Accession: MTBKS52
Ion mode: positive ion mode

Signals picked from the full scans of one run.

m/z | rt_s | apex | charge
111.519 | 640 | 2.4e1 | -
139.990 | 640 | 3.2e1 | -
432.216 | 641 | 3.6e1 | -
458.262 | 641 | 4.9e1 | -
498.256 | 642 | 5.3e1 | -
450.224 | 642 | 3.6e1 | -
275.200 | 642 | 6.4e1 | 1
141.962 | 643 | 4.1e1 | -
546.778 | 644 | 2.2e1 | 2
452.240 | 644 | 8.1e1 | -
617.243 | 645 | 5.0e1 | 1
287.621 | 645 | 2.8e1 | -
115.964 | 646 | 2.4e1 | -
186.959 | 646 | 2.7e1 | -
115.965 | 649 | 2.6e1 | -
128.952 | 649 | 3.3e1 | -
130.967 | 650 | 2.5e1 | -
139.989 | 651 | 3.3e1 | -
115.962 | 651 | 2.2e1 | -
1017.528 | 652 | 3.4e1 | -
141.963 | 654 | 3.9e1 | -
1046.539 | 655 | 3.4e1 | 1
110.018 | 655 | 2.9e1 | -
1016.521 | 655 | 4.5e1 | -
100.508 | 655 | 2.8e1 | -
141.961 | 658 | 5.1e1 | -
348.133 | 658 | 4.3e1 | -
330.126 | 658 | 4.1e1 | -
351.149 | 659 | 9.1e1 | 1
333.136 | 659 | 7.4e1 | -
606.337 | 659 | 6.8e1 | -
554.426 | 659 | 6.0e1 | -
259.206 | 659 | 4.8e1 | 1
646.363 | 659 | 3.7e1 | -
335.127 | 659 | 3.1e1 | -
351.144 | 659 | 9.6e1 | 1
331.135 | 659 | 7.1e1 | -
317.209 | 659 | 6.5e1 | -
607.343 | 659 | 5.0e1 | -
259.202 | 659 | 4.8e1 | -
279.072 | 659 | 3.5e1 | -
233.153 | 659 | 2.6e1 | -
577.277 | 660 | 1.0e2 | 1
128.951 | 660 | 2.8e1 | -
577.271 | 660 | 9.6e1 | -
1016.526 | 660 | 5.4e1 | -
1017.542 | 661 | 3.7e1 | -
595.284 | 661 | 3.6e1 | -
128.955 | 661 | 3.0e1 | -
775.431 | 662 | 2.5e1 | -
158.962 | 663 | 6.1e1 | -
432.888 | 663 | 4.2e1 | -
143.962 | 664 | 2.2e1 | -
184.985 | 665 | 2.2e1 | -
355.283 | 666 | 5.0e1 | -
661.376 | 666 | 3.7e1 | -
263.238 | 666 | 3.4e1 | 1
696.415 | 666 | 2.8e1 | -
499.329 | 666 | 2.5e1 | -
533.713 | 667 | 2.3e1 | -
467.125 | 668 | 4.7e1 | -
259.203 | 668 | 4.1e1 | -
1031.483 | 668 | 9.9e1 | 1
300.986 | 668 | 3.1e1 | -
229.048 | 668 | 2.8e1 | -
281.087 | 668 | 2.2e1 | -
558.164 | 669 | 1.0e2 | -
335.251 | 669 | 7.3e1 | -
559.171 | 669 | 6.7e1 | 1
1063.418 | 669 | 6.4e1 | 1
991.492 | 669 | 6.0e1 | 1
529.241 | 669 | 3.9e1 | -
533.209 | 669 | 3.5e1 | -
733.187 | 669 | 2.9e1 | -
300.977 | 669 | 3.4e1 | -
563.167 | 670 | 3.4e1 | -
648.153 | 670 | 2.2e1 | -
307.188 | 670 | 3.6e1 | -
982.538 | 671 | 9.9e1 | 1
500.273 | 673 | 9.2e1 | 1
158.964 | 673 | 4.9e1 | -
471.157 | 673 | 4.1e1 | -
494.319 | 673 | 3.4e1 | -
534.208 | 674 | 5.2e1 | 1
410.194 | 674 | 3.7e1 | -
392.178 | 674 | 3.4e1 | -
480.857 | 674 | 2.1e1 | -
1352.400 | 674 | 3.0e1 | 3
1352.377 | 675 | 2.5e1 | 1
1014.540 | 675 | 3.6e1 | 2
1014.787 | 675 | 2.9e1 | 2
289.626 | 676 | 2.3e1 | -
412.208 | 676 | 1.0e2 | 1
1062.641 | 676 | 7.7e1 | -
547.293 | 676 | 7.6e1 | -
240.101 | 676 | 6.4e1 | -
546.790 | 676 | 6.1e1 | -
287.628 | 676 | 4.8e1 | -
1066.616 | 676 | 4.1e1 | 1
184.071 | 676 | 4.0e1 | -
622.260 | 676 | 2.9e1 | -
100.507 | 676 | 2.5e1 | -
548.291 | 677 | 1.1e2 | 1
240.098 | 677 | 6.5e1 | -
619.250 | 677 | 6.1e1 | -
502.326 | 677 | 5.4e1 | -
1122.593 | 677 | 4.5e1 | -
806.957 | 677 | 4.2e1 | 2
1121.576 | 677 | 3.3e1 | -
1092.569 | 677 | 3.1e1 | -
808.954 | 677 | 2.9e1 | -
549.797 | 677 | 2.9e1 | -
1123.581 | 677 | 2.1e1 | -
522.903 | 677 | 5.3e1 | -
566.353 | 677 | 2.2e1 | -
1120.587 | 678 | 5.6e1 | -
1152.513 | 678 | 2.6e1 | 1
602.258 | 679 | 6.7e1 | -
603.242 | 679 | 4.3e1 | -
638.201 | 679 | 3.5e1 | -
535.215 | 679 | 2.7e1 | -
623.252 | 679 | 2.5e1 | -
632.192 | 679 | 1.0e2 | -
596.309 | 679 | 7.4e1 | -
1149.505 | 680 | 6.5e1 | -
440.269 | 680 | 4.8e1 | -
495.192 | 680 | 2.4e1 | -
1147.515 | 681 | 4.7e1 | -
1150.528 | 681 | 4.1e1 | -
1151.513 | 681 | 3.6e1 | -
1146.504 | 681 | 3.1e1 | -
511.259 | 681 | 9.0e1 | -
243.211 | 681 | 6.2e1 | -
542.274 | 681 | 5.7e1 | 2
545.263 | 681 | 4.1e1 | -
1082.534 | 681 | 2.8e1 | 1
1148.498 | 681 | 2.4e1 | -
229.142 | 681 | 2.3e1 | -
569.235 | 682 | 6.7e1 | -
515.319 | 682 | 6.1e1 | -
571.243 | 682 | 4.4e1 | -
431.195 | 682 | 4.0e1 | -
309.212 | 682 | 2.7e1 | -
1036.591 | 682 | 1.1e2 | -
568.230 | 682 | 7.7e1 | -
471.226 | 682 | 6.1e1 | -
800.434 | 682 | 4.4e1 | 2
571.233 | 682 | 4.2e1 | -
1038.598 | 682 | 3.2e1 | -
309.203 | 682 | 2.5e1 | -
263.234 | 683 | 3.8e1 | -
553.282 | 683 | 3.5e1 | -
275.199 | 683 | 2.2e1 | -
732.310 | 684 | 2.2e1 | -
483.318 | 684 | 3.6e1 | -
143.960 | 687 | 2.2e1 | -
392.180 | 688 | 3.5e1 | -
467.118 | 688 | 2.6e1 | -
275.198 | 689 | 5.1e1 | 1
1065.432 | 689 | 4.6e1 | -
293.211 | 689 | 4.3e1 | -
1033.488 | 689 | 4.1e1 | 1
410.191 | 689 | 3.9e1 | -
1004.524 | 689 | 3.5e1 | 1
259.205 | 689 | 9.0e1 | -
337.267 | 689 | 7.6e1 | -
558.170 | 689 | 6.0e1 | -
229.045 | 689 | 5.5e1 | -
461.288 | 689 | 4.4e1 | -
241.194 | 689 | 3.5e1 | -
1031.482 | 689 | 3.4e1 | -
1063.410 | 689 | 3.1e1 | -
470.137 | 689 | 2.8e1 | -
533.210 | 689 | 2.6e1 | -
987.552 | 689 | 2.2e1 | -
536.209 | 689 | 2.2e1 | -
561.181 | 690 | 6.9e1 | -
559.174 | 690 | 5.3e1 | -
1038.457 | 690 | 4.3e1 | -
1064.436 | 690 | 4.2e1 | -
501.271 | 690 | 3.7e1 | -
1036.488 | 690 | 3.1e1 | -
1009.497 | 690 | 1.0e2 | 1
1067.440 | 690 | 5.6e1 | -
563.189 | 690 | 5.5e1 | -
229.050 | 690 | 4.6e1 | -
490.265 | 690 | 3.9e1 | -
534.216 | 690 | 3.9e1 | -
1006.523 | 690 | 3.4e1 | 1
1042.457 | 690 | 2.2e1 | -
563.180 | 691 | 5.3e1 | -
560.184 | 691 | 4.1e1 | -
993.497 | 691 | 3.3e1 | -
1066.441 | 691 | 3.2e1 | -
1047.582 | 691 | 2.8e1 | -
1050.566 | 691 | 2.3e1 | -
1048.572 | 692 | 5.8e1 | -
1046.562 | 692 | 5.1e1 | -
1080.517 | 692 | 3.8e1 | -
412.208 | 692 | 8.7e1 | -
619.245 | 692 | 4.2e1 | -
541.759 | 692 | 4.2e1 | -
540.754 | 692 | 3.4e1 | -
502.333 | 692 | 2.6e1 | -
548.293 | 693 | 8.0e1 | 2
1057.619 | 693 | 7.4e1 | -
1061.650 | 693 | 7.3e1 | -
288.631 | 693 | 4.2e1 | -
1079.499 | 693 | 3.6e1 | -
289.627 | 693 | 2.6e1 | -
806.956 | 693 | 2.2e1 | -
337.161 | 693 | 2.1e1 | -
547.294 | 693 | 7.3e1 | 2
287.626 | 693 | 5.1e1 | -
546.786 | 693 | 4.6e1 | -
141.961 | 693 | 2.8e1 | -
1058.651 | 694 | 4.7e1 | -
619.259 | 694 | 3.9e1 | -
141.956 | 694 | 2.2e1 | -
423.271 | 695 | 7.9e1 | -
406.258 | 695 | 2.2e1 | -
471.224 | 696 | 8.1e1 | -
405.259 | 696 | 6.9e1 | -
287.119 | 696 | 2.3e1 | -
545.267 | 696 | 6.7e1 | -
311.026 | 696 | 3.8e1 | -
610.242 | 696 | 3.6e1 | -
387.248 | 696 | 3.3e1 | -
1151.509 | 696 | 2.5e1 | -
1047.650 | 696 | 2.1e1 | -
243.210 | 697 | 1.0e2 | -
262.225 | 697 | 9.4e1 | -
1082.544 | 697 | 8.6e1 | 1
1057.587 | 697 | 6.7e1 | 1
1085.546 | 697 | 6.4e1 | 1
1149.514 | 697 | 5.7e1 | -
561.268 | 697 | 4.5e1 | -
553.270 | 697 | 4.4e1 | 1
617.245 | 697 | 4.4e1 | -
406.180 | 697 | 3.6e1 | -
1148.518 | 697 | 3.3e1 | -
799.430 | 697 | 7.0e1 | 2
1147.496 | 697 | 5.0e1 | -
1029.623 | 697 | 4.3e1 | -
1046.664 | 697 | 4.2e1 | -
286.119 | 697 | 3.5e1 | -
269.174 | 697 | 2.5e1 | -
569.234 | 698 | 1.0e2 | 1
635.200 | 698 | 6.0e1 | 1
309.208 | 698 | 4.2e1 | -
596.310 | 698 | 2.5e1 | -
229.141 | 698 | 2.5e1 | -
329.266 | 698 | 2.4e1 | -
431.192 | 698 | 5.2e1 | -
263.236 | 698 | 2.6e1 | -
501.271 | 699 | 2.5e1 | -
651.214 | 701 | 3.1e1 | -
141.959 | 701 | 2.9e1 | -
677.366 | 701 | 4.9e1 | -
313.273 | 702 | 3.4e1 | -
650.217 | 702 | 2.9e1 | -
651.222 | 704 | 3.8e1 | -
141.963 | 706 | 4.6e1 | -
353.157 | 706 | 2.5e1 | -
1104.043 | 707 | 4.7e1 | -
1103.305 | 707 | 4.2e1 | -
335.150 | 707 | 4.1e1 | -
113.964 | 707 | 3.5e1 | -
1104.292 | 707 | 3.1e1 | -
1114.538 | 707 | 2.4e1 | 2
1102.804 | 707 | 6.8e1 | -
1114.792 | 707 | 2.6e1 | 1
1102.304 | 707 | 2.1e1 | -
1102.556 | 708 | 3.8e1 | 2
1470.085 | 708 | 2.2e1 | -
1469.753 | 708 | 2.1e1 | -
494.325 | 709 | 3.2e1 | -
909.477 | 709 | 2.9e1 | -
545.379 | 709 | 5.3e1 | -
110.017 | 709 | 2.8e1 | -
143.962 | 709 | 2.2e1 | -
112.516 | 709 | 2.2e1 | -
115.963 | 711 | 2.3e1 | -
184.987 | 712 | 2.9e1 | -
141.960 | 713 | 3.1e1 | -
456.224 | 713 | 2.4e1 | -
508.264 | 715 | 3.1e1 | 1
465.264 | 715 | 3.0e1 | -
471.244 | 715 | 8.8e1 | 1
529.249 | 715 | 8.0e1 | -
489.144 | 715 | 4.3e1 | 1
939.495 | 715 | 3.6e1 | -
507.269 | 716 | 9.8e1 | 1
415.222 | 716 | 8.1e1 | -
865.449 | 716 | 4.9e1 | -
939.485 | 716 | 4.4e1 | -
337.268 | 716 | 2.8e1 | -
487.147 | 716 | 2.6e1 | -
866.474 | 716 | 2.5e1 | -
486.142 | 716 | 2.3e1 | -
261.219 | 716 | 8.1e1 | -
253.045 | 716 | 2.6e1 | -
546.383 | 719 | 4.5e1 | -
909.476 | 719 | 4.4e1 | 1
128.951 | 719 | 2.2e1 | -
545.387 | 719 | 6.4e1 | -
143.962 | 719 | 2.4e1 | -
528.414 | 720 | 2.4e1 | -
261.224 | 721 | 3.3e1 | -
141.965 | 721 | 4.9e1 | -
184.985 | 721 | 2.5e1 | -
356.151 | 722 | 2.8e1 | -
110.016 | 722 | 2.7e1 | -
677.368 | 723 | 7.9e1 | -
484.380 | 723 | 3.6e1 | -
440.352 | 723 | 3.2e1 | -
336.283 | 723 | 6.5e1 | -
140.992 | 723 | 2.4e1 | -
445.312 | 724 | 7.2e1 | 1
703.385 | 724 | 3.7e1 | -
379.299 | 724 | 3.6e1 | -
115.967 | 724 | 2.8e1 | -
410.346 | 724 | 2.7e1 | -
380.329 | 724 | 7.0e1 | 1
184.988 | 724 | 2.4e1 | -
679.404 | 724 | 2.3e1 | -
379.308 | 725 | 4.1e1 | -
366.323 | 725 | 3.6e1 | -
476.273 | 728 | 5.4e1 | -
139.989 | 728 | 4.3e1 | -
908.575 | 728 | 2.4e1 | -
510.210 | 728 | 2.3e1 | -
161.094 | 729 | 2.4e1 | -
499.340 | 731 | 6.9e1 | -
595.259 | 731 | 3.5e1 | 1
296.140 | 731 | 3.2e1 | -
478.323 | 731 | 2.5e1 | -
992.663 | 731 | 4.6e1 | -
598.271 | 731 | 4.2e1 | -
297.144 | 731 | 3.9e1 | 2
524.793 | 731 | 3.8e1 | 2
399.249 | 731 | 3.4e1 | -
581.303 | 731 | 3.2e1 | -
141.986 | 731 | 2.4e1 | -
523.790 | 731 | 2.4e1 | -
276.628 | 732 | 3.5e1 | -
141.957 | 732 | 2.9e1 | -
553.290 | 732 | 2.8e1 | -
339.288 | 732 | 2.2e1 | -
513.303 | 733 | 4.2e1 | -
140.999 | 733 | 2.5e1 | -
597.299 | 733 | 5.8e1 | -
355.283 | 733 | 2.3e1 | -
263.237 | 734 | 2.1e1 | -
158.959 | 734 | 3.4e1 | -
539.319 | 735 | 4.4e1 | -
455.218 | 735 | 3.9e1 | 1
240.102 | 735 | 3.5e1 | -
140.994 | 735 | 2.7e1 | -
277.215 | 735 | 5.2e1 | -
545.368 | 735 | 3.6e1 | -
295.227 | 735 | 3.0e1 | -
415.222 | 736 | 6.1e1 | 1
455.209 | 736 | 4.2e1 | -
143.959 | 736 | 3.0e1 | -
433.232 | 736 | 6.4e1 | -
141.960 | 737 | 3.5e1 | -
497.323 | 738 | 2.2e1 | -
110.018 | 739 | 3.3e1 | -
113.014 | 742 | 2.8e1 | -
158.961 | 743 | 4.5e1 | -
113.963 | 743 | 3.4e1 | -
336.261 | 743 | 3.4e1 | -
703.387 | 744 | 4.5e1 | 1
140.993 | 745 | 2.2e1 | -
141.960 | 746 | 3.0e1 | -
184.986 | 747 | 3.8e1 | -
115.966 | 747 | 3.4e1 | -
145.952 | 747 | 2.2e1 | -
143.962 | 749 | 3.2e1 | -
113.966 | 749 | 2.4e1 | -
263.239 | 749 | 3.3e1 | -
539.316 | 750 | 7.8e1 | 1
263.235 | 750 | 3.9e1 | -
355.288 | 750 | 3.5e1 | -
140.995 | 750 | 2.9e1 | -
415.216 | 750 | 2.3e1 | -
412.209 | 752 | 2.5e1 | -
544.343 | 752 | 6.6e1 | -
115.964 | 753 | 2.9e1 | -
149.024 | 755 | 6.9e1 | -
340.360 | 755 | 2.8e1 | -
182.963 | 755 | 2.8e1 | -
524.296 | 757 | 4.6e1 | -
335.261 | 759 | 2.4e1 | -
182.967 | 761 | 2.8e1 | -
186.971 | 762 | 3.3e1 | -
546.317 | 763 | 1.0e2 | -
143.963 | 763 | 3.1e1 | -
580.328 | 763 | 4.7e1 | -
